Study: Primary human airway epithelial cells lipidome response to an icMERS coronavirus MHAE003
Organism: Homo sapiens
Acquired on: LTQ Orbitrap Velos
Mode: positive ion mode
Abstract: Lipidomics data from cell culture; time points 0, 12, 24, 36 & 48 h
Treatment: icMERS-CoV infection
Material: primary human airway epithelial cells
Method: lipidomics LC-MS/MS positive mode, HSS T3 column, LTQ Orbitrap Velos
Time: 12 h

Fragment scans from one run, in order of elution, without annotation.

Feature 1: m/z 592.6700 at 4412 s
strong (>30%): 591.9637 592.8536

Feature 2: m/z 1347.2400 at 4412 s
strong (>30%): 734.9264 736.9895 763.0778 1329.7843
medium (5-30%): 665.9747 666.9787 787.2877 1246.6482 1288.7013 1289.7059 1314.9730 1315.9091 1328.7798 1330.7122

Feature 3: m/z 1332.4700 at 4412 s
strong (>30%): 665.7368 666.7404 667.7434
medium (5-30%): 664.7325 668.7477
weak (<5%): 352.3940 353.3975 648.7239 1260.8954 1268.3254 1296.9858 1298.9548

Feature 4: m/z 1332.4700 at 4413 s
strong (>30%): 665.9454 666.9606 667.9419
medium (5-30%): 664.9771 668.9231

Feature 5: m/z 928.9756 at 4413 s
strong (>30%): 911.2867 912.2456
medium (5-30%): 872.1754 873.1527 894.2092 910.3757
weak (<5%): 855.2130 869.2209 871.2617 883.1581 893.2366 896.2799 897.2291 913.3634

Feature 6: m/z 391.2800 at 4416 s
strong (>30%): 113.1346 149.0938 279.2138
medium (5-30%): 71.0988 167.0944 261.1800
weak (<5%): 251.2538 260.1780 307.3732 374.3361

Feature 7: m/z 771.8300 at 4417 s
strong (>30%): 754.0040
medium (5-30%): 435.7004 463.6770 474.7055 575.8987 589.8091 630.8341 631.9714 646.0181 674.0604 688.0471 702.0918 716.1282 754.9500

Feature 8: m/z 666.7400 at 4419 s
strong (>30%): 648.0682
medium (5-30%): 353.6647 649.0978

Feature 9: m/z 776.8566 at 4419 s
strong (>30%): 776.8599
medium (5-30%): 272.2953 296.3316 300.3264
weak (<5%): 216.2323 244.2641 254.2847 268.3002 282.3162 328.3580 356.3893 758.8507

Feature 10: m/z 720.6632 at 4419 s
strong (>30%): 184.0736 356.3871 384.4197
medium (5-30%): 114.8983 127.1570 169.8643 250.1757 254.0029 369.3528 425.8646 516.1030 521.0973 583.2940 702.7876

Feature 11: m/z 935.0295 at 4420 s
strong (>30%): 97.1012 109.1011 111.1171 121.1008 123.1172 143.1064 169.0652 216.8357 322.6579 339.7551 357.8120 368.1253 421.6852 447.9878

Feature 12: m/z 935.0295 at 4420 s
strong (>30%): 917.2307
medium (5-30%): 899.2858 900.2054
weak (<5%): 880.0416 918.1637

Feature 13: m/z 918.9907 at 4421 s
strong (>30%): 884.2257 901.3125 902.2080
medium (5-30%): 550.7911 594.8925 650.9207 866.2031 883.2816 900.3488
weak (<5%): 562.8127 563.7264 606.8354 845.3180 859.1377

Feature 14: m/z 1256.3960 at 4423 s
strong (>30%): 694.8977 695.8998 1196.5519 1200.5090 1238.1777
medium (5-30%): 653.0345 654.0540 667.8147 669.8914 1199.6290 1208.5531 1216.8429 1238.8265 1239.9443

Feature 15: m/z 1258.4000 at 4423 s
strong (>30%): 594.8343 665.0298 1240.6134
medium (5-30%): 609.0095 622.9566 636.9816 651.0054 652.7247 696.8369 697.9131 1184.4635 1198.5928 1202.5381 1214.3732

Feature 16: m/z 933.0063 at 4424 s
strong (>30%): 898.2222 915.2555 916.2330
medium (5-30%): 578.9844 606.8807 858.2915 875.1180 880.2616 897.1971 914.2566
weak (<5%): 634.9258 870.1262 872.4124 873.2096

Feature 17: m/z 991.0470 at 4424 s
strong (>30%): 95.0858 578.5253 934.8251
medium (5-30%): 96.8832 164.0619 183.0147 250.1542 294.3539 337.1084 345.0234 435.5050 524.8435 575.4821 873.4486

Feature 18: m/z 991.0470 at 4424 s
strong (>30%): 578.7772 579.7974 592.9283 606.8290 607.7946 689.8717 690.8727 691.9320 717.9331 935.1285 956.2858 973.2156 974.2592
medium (5-30%): 716.8817

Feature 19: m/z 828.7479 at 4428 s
strong (>30%): 811.1416
medium (5-30%): 518.8939 576.7619 592.9464 769.1616 771.1299 772.1851 785.1448 787.2078 793.0425 797.2509 799.1794 810.1709 812.1552

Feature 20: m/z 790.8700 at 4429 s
strong (>30%): 790.8750
medium (5-30%): 184.0733 282.3156 286.3108 296.3314 300.3261 356.3889 534.5975 592.6765 772.8633
weak (<5%): 328.3575 506.5671 538.5917 562.6268

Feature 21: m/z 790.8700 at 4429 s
strong (>30%): 592.8638 605.7246 773.1248 774.0731
medium (5-30%): 534.8403 772.1906
weak (<5%): 286.3555 535.7895 593.7653

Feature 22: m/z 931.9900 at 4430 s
strong (>30%): 897.2861 913.2285 914.2216 915.1816
medium (5-30%): 217.2237 590.8694 606.7463 871.2440 872.0524 876.2063 879.1879 886.1693 896.2942
weak (<5%): 578.9650

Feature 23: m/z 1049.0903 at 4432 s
strong (>30%): 993.1969
medium (5-30%): 937.1243 992.2291 1031.3387
weak (<5%): 948.4066 994.0144 1030.3969

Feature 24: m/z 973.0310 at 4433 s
strong (>30%): 955.3226 956.2567
medium (5-30%): 913.2058 916.2491 917.1802 937.2765 938.2712 954.4167
weak (<5%): 673.8492 897.3385 912.4497 915.2963 919.2998 941.3390

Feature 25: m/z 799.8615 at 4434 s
strong (>30%): 782.0981
medium (5-30%): 505.7276 517.8119 547.5980 561.8772 575.8452 589.8923 617.9628 632.0524 645.8115 667.9958 668.9240 715.9777 744.0769

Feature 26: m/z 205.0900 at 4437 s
strong (>30%): 149.0415 187.2206
medium (5-30%): 135.1465 150.1349 163.2086 188.9174 203.0158

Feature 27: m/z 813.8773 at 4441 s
strong (>30%): 796.1018
medium (5-30%): 184.1238 519.7688 547.8756 561.7172 575.8389 589.8804 617.9324 631.9015 659.9997 688.0621 716.1268 730.0393 758.1240

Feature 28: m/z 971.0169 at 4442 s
strong (>30%): 953.2892 954.2651 955.2692
medium (5-30%): 912.1868 914.1667 915.1600 916.1326 936.2905 937.2471
weak (<5%): 898.3356 911.3497 935.4575 938.3143 940.2943

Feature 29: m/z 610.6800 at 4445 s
strong (>30%): 591.9642
medium (5-30%): 355.1789 593.0338

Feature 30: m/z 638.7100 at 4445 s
strong (>30%): 353.3977 619.6961 638.7105
medium (5-30%): 324.3629 325.3665 326.3697 352.3943 354.4008 620.6995
weak (<5%): 328.3581 329.3611 356.3896 357.3925 381.4292

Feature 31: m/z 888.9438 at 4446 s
strong (>30%): 872.1671
medium (5-30%): 871.2686
weak (<5%): 594.8290 854.1533 870.2627 873.0476

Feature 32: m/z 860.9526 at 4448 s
strong (>30%): 843.1902 844.1549
medium (5-30%): 548.8189 576.8215 590.8240 842.4138
weak (<5%): 604.8657

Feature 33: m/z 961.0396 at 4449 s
strong (>30%): 926.2307 943.4312 944.1852
medium (5-30%): 606.9364 900.3081 901.5969 908.3252 925.4618 942.3420
weak (<5%): 634.8726 635.8852 898.3085 905.2966 927.0295

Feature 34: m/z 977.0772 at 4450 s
strong (>30%): 959.3378
medium (5-30%): 941.2684 942.2657 958.4734 960.1980
weak (<5%): 577.7462 677.8787 703.9296 921.1440 922.1218

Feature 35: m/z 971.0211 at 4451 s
strong (>30%): 953.3324 954.2740
medium (5-30%): 913.2931 914.2927 915.2188 935.3354 936.3142 952.3677
weak (<5%): 897.2799 911.3429 912.3369 924.4509 925.4001 939.3488

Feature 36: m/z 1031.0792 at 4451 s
strong (>30%): 184.0733
medium (5-30%): 131.8649 143.9786 199.1302 283.9283 300.2913 316.3843 376.9686 451.1041 498.5653 500.4509 848.7865 921.9689 1013.1075

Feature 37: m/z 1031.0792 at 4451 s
strong (>30%): 775.0828 1013.4221
medium (5-30%): 578.9146 675.8713 716.0607 747.1847 968.4269 971.2930 978.4415 995.3959 996.3416 1001.1451 1012.5270 1014.4790

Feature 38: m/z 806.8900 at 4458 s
strong (>30%): 806.8981
medium (5-30%): 300.3264 301.3298
weak (<5%): 272.2954 273.2984 282.3159 283.3192 296.3316 297.3351 302.3329 328.3583 329.3613 787.8815 788.8851

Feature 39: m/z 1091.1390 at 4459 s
strong (>30%): 1035.2754
medium (5-30%): 979.2078 1034.1447 1035.9319 1072.4503 1073.4364
weak (<5%): 629.8119 978.5026 990.4915 1008.4181 1031.1801 1074.4891

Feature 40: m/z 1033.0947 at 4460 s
strong (>30%): 184.0734
medium (5-30%): 152.1037 166.0996 204.0912 269.1520 347.2597 368.9854 452.7039 462.3245 688.9625 746.5560 784.1135 941.7535 976.8807

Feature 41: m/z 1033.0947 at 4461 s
strong (>30%): 977.2141 998.3625 1000.2135 1015.3965
medium (5-30%): 776.2017 777.0630 956.1720 970.2883 973.1678 984.1849 997.4187 999.5819 1014.4285 1016.2748

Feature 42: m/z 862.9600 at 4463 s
strong (>30%): 862.9675
medium (5-30%): 282.3156 534.5995 590.6622 760.8277 774.8420 788.8574 802.8740 843.9413 844.9384
weak (<5%): 338.3812 520.5823 577.6483 746.8107

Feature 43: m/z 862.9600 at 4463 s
strong (>30%): 534.8786 789.1700 844.3057 845.2513 846.1705
medium (5-30%): 506.8951 520.8530 577.9074 590.8989 595.9681 606.8793 761.1758 775.2133 803.1553

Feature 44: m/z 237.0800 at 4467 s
strong (>30%): 116.9681 195.0362
medium (5-30%): 237.0832
weak (<5%): 134.9786

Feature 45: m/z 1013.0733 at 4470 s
strong (>30%): 996.4158
medium (5-30%): 954.2694 958.3027 968.4230 978.2787 995.4479 997.4242
weak (<5%): 938.2311 955.3990 956.3948 957.4314 979.3718 982.4839 985.9127

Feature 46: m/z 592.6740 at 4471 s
strong (>30%): 592.6749
medium (5-30%): 591.6644
weak (<5%): 592.2994 592.3869 592.4290 592.4737 592.5111 592.8242 592.8661 592.9059 592.9520 592.9958

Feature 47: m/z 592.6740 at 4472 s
strong (>30%): 592.9095
medium (5-30%): 591.9578

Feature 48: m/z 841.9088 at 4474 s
strong (>30%): 824.1166
medium (5-30%): 184.1590 505.7291 561.9023 575.9657 589.9805 645.9996 688.0778 702.0978 716.0081 758.0896 772.1848 786.2203 825.1786

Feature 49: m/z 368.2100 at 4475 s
strong (>30%): 132.1752
medium (5-30%): 350.3926 351.4118
weak (<5%): 308.3135 310.2699 332.4131 349.7547

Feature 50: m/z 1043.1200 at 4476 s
strong (>30%): 1025.4226
medium (5-30%): 744.0179 772.0245 983.1481 985.3868 987.2931 996.4813 998.4574 1007.4011 1008.3489 1015.4467 1024.6953 1026.4664
weak (<5%): 1009.3439

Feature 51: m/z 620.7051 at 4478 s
strong (>30%): 620.9958
medium (5-30%): 620.1180

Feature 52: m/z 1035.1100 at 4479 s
strong (>30%): 1035.0986
medium (5-30%): 184.0736 664.7313 665.7357 978.8820 1017.0571
weak (<5%): 109.1012 205.8374 268.9161 438.6513 615.5314 656.3087 839.9822 922.8145

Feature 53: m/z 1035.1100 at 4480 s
strong (>30%): 666.0201 979.2472 1017.2858
medium (5-30%): 614.7135 665.0544 903.7229 964.4635 975.2334 978.2704 980.5850 1000.2825 1001.3092 1002.2255 1018.3425

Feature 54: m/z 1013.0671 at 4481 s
strong (>30%): 995.3136
medium (5-30%): 953.2395 955.2253 957.2301 977.3945 978.3904 981.2874 996.2402
weak (<5%): 675.0486 745.0204 927.6588 937.4208 969.5615 985.4456

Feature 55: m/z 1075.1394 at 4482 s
strong (>30%): 111.1165 173.0965 521.2575 1018.9156 1057.0743
medium (5-30%): 149.1974 184.0747 351.6907 489.4681 523.7705 633.7167 651.9013 703.8247 964.8094

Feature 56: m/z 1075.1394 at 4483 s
strong (>30%): 998.0751 1028.0638 1040.4625 1057.3684 1058.3131
medium (5-30%): 818.2722 819.2252 1004.5522 1012.4677 1019.3143 1022.3650 1038.9868 1039.7316 1056.5957

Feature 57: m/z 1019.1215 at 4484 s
strong (>30%): 96.0600 101.9928 106.0578 163.8244 168.1681 181.1132 227.1614 236.8969 428.6502 452.9280 453.4211 585.8176 728.7577 1010.9576

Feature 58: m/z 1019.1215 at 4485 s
strong (>30%): 1001.3934
medium (5-30%): 964.1370 983.3478 984.4453 1000.7576 1002.1854
weak (<5%): 907.2483 922.3184 963.3124

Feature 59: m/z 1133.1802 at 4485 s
strong (>30%): 1133.1790
weak (<5%): 139.9248 154.9983 226.0938 258.8220 354.1262 477.3778 568.1849 581.6339 666.7288 759.0009 798.8504 821.5840 949.7894

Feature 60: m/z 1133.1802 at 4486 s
strong (>30%): 1077.3428 1115.5195
medium (5-30%): 524.8754 525.9001 552.7852 553.8500 580.8539 582.0271 608.9497 609.9736 1021.2401 1074.0908 1076.6116 1116.6532

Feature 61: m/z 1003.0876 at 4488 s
strong (>30%): 1003.0727
medium (5-30%): 106.9215 184.0737 210.1425 254.3094 310.3510 467.7066 550.5890 577.0640 671.7554 769.5133 985.0773 987.8651
weak (<5%): 838.5081

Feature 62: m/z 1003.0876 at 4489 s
strong (>30%): 968.4050 985.3007
medium (5-30%): 635.0288 849.1691 905.2717 943.3574 947.4401 950.3843 967.2760 970.7917 971.4601 986.3632 988.1602
weak (<5%): 940.4409

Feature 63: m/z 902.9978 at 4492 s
strong (>30%): 902.9974
medium (5-30%): 184.0734
weak (<5%): 185.0768 186.0779 356.3882 589.6462 590.6619 594.6531 603.5375 646.7187 647.7176 650.7087 883.9789 884.9858

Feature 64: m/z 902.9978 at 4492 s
strong (>30%): 667.0066 885.2765 886.2129
medium (5-30%): 603.8018 666.0200 884.2632
weak (<5%): 370.3880 590.8854 594.9113 647.0925 647.9552 667.9540 844.4469 871.2878

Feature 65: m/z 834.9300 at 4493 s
strong (>30%): 272.2954 296.3318 300.3267 301.3301 328.3581 329.3615 356.3896 357.3926 834.9348
medium (5-30%): 273.2987 282.3163 297.3353 302.3331 816.9188

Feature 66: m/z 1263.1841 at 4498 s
strong (>30%): 1245.6724 1246.6177
medium (5-30%): 277.3449 685.8333 1151.3915 1189.6544 1203.6099 1205.6670 1207.4606 1217.6088 1227.7014 1231.6082 1233.7114 1244.6277

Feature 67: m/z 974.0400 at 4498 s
strong (>30%): 300.3252 323.3316 594.6537
medium (5-30%): 106.9186 136.0456 289.0774 303.3745 331.1306 381.3220 497.6866 548.6257 563.2075 595.6638 797.3835

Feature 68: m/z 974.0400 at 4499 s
strong (>30%): 957.3107
medium (5-30%): 956.5330
weak (<5%): 594.8840 939.3606 955.4132 958.1846

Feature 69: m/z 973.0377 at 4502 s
strong (>30%): 956.3065
medium (5-30%): 955.5297
weak (<5%): 957.1506

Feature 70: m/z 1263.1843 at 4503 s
strong (>30%): 680.7868 1246.8206 1247.7252 1248.6519
medium (5-30%): 652.7711 678.7805 695.5448 709.0292 1037.5586 1205.5764 1206.5967 1207.5496 1209.5499 1229.3975

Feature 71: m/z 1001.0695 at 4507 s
strong (>30%): 966.3755 983.3757 984.4222
medium (5-30%): 538.8383 927.4176 940.4880 941.3062 942.0334 948.3687 965.4550 969.2430 971.3947 982.6556 985.2375

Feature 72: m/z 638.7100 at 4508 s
strong (>30%): 324.3633 325.3669 352.3946 353.3981 619.6968 638.7108
medium (5-30%): 326.3701 328.3582 329.3617 354.4012 357.3927 620.7001
weak (<5%): 297.3354 381.4296

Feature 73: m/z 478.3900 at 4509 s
strong (>30%): 322.9150 360.8395 419.8531
medium (5-30%): 102.1280 304.9048 418.8567
weak (<5%): 103.1310 109.1014 123.1167 263.9014 337.2758 359.8462 436.8615 437.8642

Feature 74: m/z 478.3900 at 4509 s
strong (>30%): 337.4142 361.1356 418.6627 419.6889 434.7674 436.4261 459.6503
medium (5-30%): 384.9538 391.4767 417.8131 432.4916 442.0517 442.7867 469.7179

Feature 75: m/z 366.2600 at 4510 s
strong (>30%): 106.9181 110.1033 154.1201 268.2997 281.1495 304.0325 331.6505

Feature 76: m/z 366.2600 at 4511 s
strong (>30%): 306.3677 309.3142 347.3636
medium (5-30%): 151.9341 154.1610 160.0759 236.0670 254.2737 276.2664 277.3327 292.2478 293.3432 303.3615 323.3179

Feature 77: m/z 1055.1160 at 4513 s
strong (>30%): 1038.3695
medium (5-30%): 803.7379 804.8479 996.5095 1000.0693 1014.5389 1020.6083 1037.4524 1039.3162
weak (<5%): 729.6494 925.7092 986.4954 1021.5131 1040.0282

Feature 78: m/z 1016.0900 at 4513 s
strong (>30%): 106.9207 121.9118 217.1233 322.1144 526.9542 539.2169 650.0683 684.1483 778.1236

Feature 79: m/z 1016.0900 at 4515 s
strong (>30%): 998.4401 999.3617
medium (5-30%): 806.1693 902.4620 917.9517 932.0620 942.3052 955.8263 956.6064 958.2510 960.4072 971.2820 981.4501 997.6691

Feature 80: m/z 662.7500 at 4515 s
strong (>30%): 662.7596
medium (5-30%): 356.3890
weak (<5%): 97.1012 111.1168 338.3782 350.3782 352.3946 354.3733 644.7096

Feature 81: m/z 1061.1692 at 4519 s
strong (>30%): 184.0735
medium (5-30%): 106.9610 140.1084 185.0767 324.6992 608.6448 823.4828 1043.0721
weak (<5%): 181.0547 220.1095 350.7491 592.8665 763.0804 948.2975

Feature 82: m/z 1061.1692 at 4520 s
strong (>30%): 1043.4280
medium (5-30%): 1025.4122 1026.4022
weak (<5%): 964.3572 1006.2169 1044.4089

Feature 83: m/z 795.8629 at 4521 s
strong (>30%): 664.7330
medium (5-30%): 132.1384 352.3938 646.7234

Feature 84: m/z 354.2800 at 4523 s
strong (>30%): 103.1089 175.1252 337.3401
medium (5-30%): 118.1302

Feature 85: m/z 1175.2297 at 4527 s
strong (>30%): 1119.4562 1157.5394
medium (5-30%): 511.8888 553.1013 608.9030 609.9700 622.9283 664.9660 1061.9418 1063.3622 1115.4331 1118.6282 1139.4412 1158.5070

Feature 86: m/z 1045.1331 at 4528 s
strong (>30%): 1045.1248
medium (5-30%): 100.9858 106.9218 121.0216 160.1149 184.0727 259.8413 342.7174 434.1443 566.1432 658.8480 794.7274 803.0636 992.9323

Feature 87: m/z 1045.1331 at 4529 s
strong (>30%): 1010.3940 1027.4819 1028.4545
medium (5-30%): 484.7270 793.1536 960.5286 969.2896 985.6090 989.3534 992.4779 1009.3936 1013.4850 1026.5543 1036.0181

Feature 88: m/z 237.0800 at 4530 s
strong (>30%): 116.9682 195.0365
medium (5-30%): 237.0835
weak (<5%): 134.9788

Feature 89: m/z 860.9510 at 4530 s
strong (>30%): 860.9524
medium (5-30%): 296.3314 300.3262 356.3890
weak (<5%): 272.2954 282.3158 328.3576 338.3785 352.3937 842.9423

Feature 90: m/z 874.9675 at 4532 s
strong (>30%): 689.8800 857.1331 858.1729
medium (5-30%): 300.3424 562.8330 575.6923 577.7103 590.8876

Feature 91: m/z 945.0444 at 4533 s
strong (>30%): 945.0304
medium (5-30%): 300.3270 927.0131
weak (<5%): 97.1019 109.1013 120.0301 198.1518 328.3581 356.3330 356.3878 511.9652 809.0521 812.2058 926.0254
